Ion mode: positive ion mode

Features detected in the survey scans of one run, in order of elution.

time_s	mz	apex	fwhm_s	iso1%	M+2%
970	420.352	5.9e1	24	-	-
970	570.599	5.3e1	10	-	-
970	772.592	3.4e1	4	-	-
970	479.426	1.5e2	21	-	-
970	426.400	9.4e1	6	-	-
970	690.678	9.3e1	4	-	-
970	688.663	8.5e1	7	-	-
970	412.384	7.3e1	5	-	-
971	571.477	1.4e2	10	-	-
971	619.587	1.3e2	23	-	-
971	569.575	1.3e2	21	-	-
971	502.430	1.3e2	11	-	-
971	573.508	1.1e2	8	-	-
971	380.330	1.0e2	3	-	-
971	712.625	9.4e1	5	-	-
971	663.630	7.7e1	4	-	-
971	555.438	7.4e1	2	-	-
971	665.672	6.8e1	3	-	-
971	458.356	3.9e1	4	-	-
971	610.608	1.5e2	7	-	-
971	557.461	1.2e2	4	-	-
971	541.543	1.2e2	6	-	-
971	459.352	1.1e2	17	-	-
971	465.337	1.1e2	5	-	-
971	408.362	7.9e1	8	-	-
971	456.450	7.7e1	11	-	-
971	355.293	6.5e1	3	-	-
971	353.292	6.5e1	6	-	-
971	672.513	5.7e1	5	-	-
971	444.348	5.0e1	17	-	-
971	485.490	4.8e1	12	-	-
971	703.689	4.1e1	4	-	-
971	319.296	4.1e1	4	-	-
971	678.248	3.9e1	14	-	-
972	658.509	1.5e2	27	-	-
972	672.628	1.0e2	12	-	-
972	698.609	9.3e1	10	-	-
972	460.376	7.3e1	18	-	-
972	663.471	6.3e1	3	-	-
972	683.603	5.2e1	5	-	-
972	587.512	1.4e2	4	-	-
972	638.649	1.2e2	7	-	-
972	436.383	1.1e2	10	-	-
972	474.396	7.9e1	5	-	-
972	103.960	6.5e1	66	-	-
972	702.674	6.2e1	5	-	-
972	834.604	4.4e1	6	-	-
973	621.591	1.4e2	6	-	-
973	678.666	1.1e2	10	-	-
973	643.569	9.4e1	3	-	-
973	583.484	8.8e1	7	-	-
973	597.505	8.4e1	7	-	-
973	726.635	8.0e1	3	-	-
973	525.412	7.1e1	6	-	-
973	611.499	6.8e1	6	-	-
973	313.236	5.9e1	11	-	-
973	217.109	5.8e1	29	-	-
973	718.709	5.6e1	9	-	-
973	341.286	4.8e1	7	-	-
973	406.339	4.6e1	12	-	-
973	733.543	4.2e1	5	-	-
973	472.487	3.9e1	8	-	-
973	531.440	1.6e2	5	-	-
973	629.564	9.9e1	7	-	-
973	500.408	7.9e1	7	-	-
973	527.539	7.7e1	3	-	-
973	365.291	7.6e1	13	-	-
973	511.390	5.8e1	11	-	-
973	432.360	4.3e1	19	-	-
973	500.516	4.3e1	3	-	-
973	705.692	4.2e1	3	-	-
974	445.329	1.5e2	33	-	-
974	589.538	1.4e2	8	-	-
974	449.380	1.2e2	20	-	-
974	437.376	1.2e2	9	-	-
974	391.294	1.2e2	25	-	-
974	377.299	1.2e2	10	-	-
974	609.609	1.1e2	6	-	-
974	433.350	9.3e1	19	-	-
974	623.621	8.8e1	10	-	-
974	692.682	8.5e1	5	-	-
974	429.312	7.2e1	4	-	-
974	611.621	7.0e1	8	-	-
974	660.499	6.8e1	9	-	-
974	412.374	6.3e1	5	-	-
974	661.493	5.1e1	11	-	-
974	615.524	1.6e2	3	-	-
974	481.442	1.5e2	3	-	-
974	477.412	1.4e2	41	-	-
974	435.367	1.1e2	48	-	-
974	411.360	9.5e1	23	-	-
974	394.343	8.3e1	14	-	-
974	474.391	8.0e1	5	-	-
974	338.344	5.1e1	13	-	-
974	730.708	4.7e1	10	-	-
975	644.596	1.5e2	18	-	-
975	676.654	1.3e2	15	-	-
975	423.356	1.2e2	19	-	-
975	702.535	1.1e2	10	-	-
975	335.280	1.1e2	46	-	-
975	503.426	1.1e2	8	-	-
975	654.581	1.0e2	4	-	-
975	689.667	6.0e1	7	-	-
975	384.353	3.9e1	4	-	-
975	322.297	3.6e1	5	-	-
975	424.373	1.6e2	37	-	-
975	441.370	1.4e2	8	-	-
975	490.426	1.4e2	3	-	-
975	498.396	1.3e2	72	-	-
975	624.628	1.2e2	2	-	-
975	482.395	1.2e2	3	-	-
975	585.495	1.2e2	12	-	-
975	613.529	1.2e2	5	-	-
975	541.540	1.0e2	7	-	-
975	625.529	8.2e1	6	-	-
975	527.529	7.1e1	3	-	-
975	556.576	7.0e1	10	-	-
975	729.573	4.6e1	7	-	-
976	558.492	1.5e2	33	-	-
976	595.591	1.3e2	5	-	-
976	557.467	1.3e2	8	-	-
976	505.445	1.3e2	18	-	-
976	489.410	1.2e2	6	-	-
976	633.151	7.8e1	3	-	-
976	699.612	7.8e1	4	-	-
976	673.617	6.7e1	3	-	-
976	412.382	5.6e1	4	-	-
976	349.287	5.2e1	5	-	-
976	395.347	5.0e1	9	-	-
976	478.433	1.5e2	18	-	-
976	642.207	1.4e2	4	63	58
976	455.396	1.4e2	4	-	-
976	371.102	1.3e2	4	-	-
976	447.364	1.3e2	25	-	-
976	599.513	1.2e2	11	-	-
976	514.422	1.0e2	9	-	-
976	425.380	9.6e1	11	-	-
976	682.614	7.5e1	5	-	-
976	528.549	5.7e1	10	-	-
976	472.383	5.5e1	5	-	-
976	694.703	5.2e1	4	-	-
976	610.183	5.0e1	10	-	-
976	611.167	4.9e1	3	-	-
976	406.346	4.1e1	4	-	-
977	642.571	1.6e2	5	-	-
977	509.482	1.6e2	6	-	-
977	662.642	1.5e2	32	-	-
977	379.301	1.3e2	8	-	-
977	467.423	1.2e2	7	-	-
977	676.663	1.1e2	7	-	-
977	366.318	1.1e2	32	-	-
977	453.402	1.1e2	6	-	-
977	513.409	1.1e2	6	-	-
977	468.379	1.0e2	4	-	-
977	443.338	9.8e1	11	-	-
977	690.665	9.7e1	7	-	-
977	655.569	9.0e1	10	-	-
977	619.452	6.8e1	6	-	-
977	442.438	6.1e1	8	-	-
977	371.284	6.0e1	4	-	-
977	714.684	4.3e1	5	-	-
977	699.420	4.2e1	2	-	-
977	375.269	4.1e1	8	-	-
977	396.337	1.5e2	25	-	-
977	454.369	1.3e2	4	-	-
977	491.432	1.2e2	4	-	-
977	473.370	1.1e2	6	-	-
977	391.289	1.1e2	3	-	-
977	569.582	1.1e2	6	-	-
977	635.612	1.0e2	6	-	-
977	367.306	8.5e1	8	-	-
977	497.382	6.1e1	4	-	-
977	458.361	5.8e1	5	-	-
978	511.490	1.3e2	4	-	-
978	454.431	9.7e1	4	-	-
978	596.497	6.7e1	8	-	-
978	598.617	5.9e1	9	-	-
978	747.557	5.0e1	6	-	-
978	442.346	4.4e1	6	-	-
978	664.658	1.3e2	15	54	-
978	654.596	1.0e2	5	-	-
978	439.391	9.5e1	9	-	-
978	380.320	9.1e1	4	-	-
978	965.697	4.1e1	4	-	-
979	587.512	1.2e2	4	-	-
979	652.669	8.7e1	5	-	-
979	659.516	8.0e1	5	-	-
979	645.241	6.4e1	3	-	-
979	788.605	4.7e1	6	-	-
979	556.461	1.6e2	9	-	-
979	396.333	1.5e2	6	-	-
979	146.985	9.5e1	60	-	-
979	426.396	8.2e1	11	-	-
979	625.637	6.5e1	10	-	-
979	691.673	5.5e1	4	-	-
979	617.463	5.0e1	4	-	-
979	964.710	4.9e1	6	-	-
979	403.298	4.7e1	4	-	-
979	732.710	4.0e1	2	-	-
980	623.284	1.3e2	5	41	-
